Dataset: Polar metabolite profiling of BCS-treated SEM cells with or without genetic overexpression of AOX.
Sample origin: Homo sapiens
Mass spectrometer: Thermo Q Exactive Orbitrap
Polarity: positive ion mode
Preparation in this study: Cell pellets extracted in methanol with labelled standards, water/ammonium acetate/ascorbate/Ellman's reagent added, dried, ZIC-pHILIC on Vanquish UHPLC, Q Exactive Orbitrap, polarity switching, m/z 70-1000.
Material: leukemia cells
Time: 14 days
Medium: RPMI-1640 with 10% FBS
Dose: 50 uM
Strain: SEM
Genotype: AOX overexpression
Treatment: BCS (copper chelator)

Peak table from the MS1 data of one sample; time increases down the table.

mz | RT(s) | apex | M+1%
109.101 | 574 | 4.6e4 | -
371.040 | 575 | 4.4e5 | -
192.024 | 575 | 3.6e5 | -
537.040 | 575 | 2.9e5 | -
358.070 | 575 | 2.4e5 | -
226.037 | 575 | 2.0e5 | -
83.060 | 575 | 1.9e5 | -
89.054 | 575 | 1.7e5 | -
129.138 | 575 | 1.7e5 | -
339.063 | 575 | 1.6e5 | -
480.111 | 575 | 1.1e5 | -
444.377 | 575 | 1.1e5 | -
187.180 | 575 | 9.6e4 | -
79.043 | 575 | 9.1e4 | -
272.171 | 575 | 8.9e4 | -
328.010 | 575 | 8.3e4 | -
138.091 | 575 | 8.1e4 | -
332.077 | 575 | 8.0e4 | -
158.165 | 575 | 7.7e4 | -
75.031 | 575 | 6.8e4 | -
158.117 | 575 | 6.6e4 | -
142.122 | 575 | 5.7e4 | -
368.262 | 575 | 5.0e4 | -
278.086 | 577 | 3.7e5 | 27
131.047 | 577 | 2.7e5 | -
85.028 | 577 | 2.3e5 | -
295.112 | 577 | 2.2e5 | -
153.070 | 577 | 1.9e5 | -
333.059 | 577 | 1.8e5 | -
107.065 | 577 | 1.4e5 | -
255.008 | 577 | 1.3e5 | -
479.129 | 577 | 1.2e5 | -
186.016 | 577 | 9.2e4 | -
135.060 | 577 | 8.9e4 | -
260.026 | 577 | 8.7e4 | -
142.086 | 577 | 8.3e4 | -
559.019 | 577 | 7.7e4 | -
374.044 | 577 | 7.6e4 | -
181.122 | 577 | 7.4e4 | -
71.085 | 577 | 6.6e4 | -
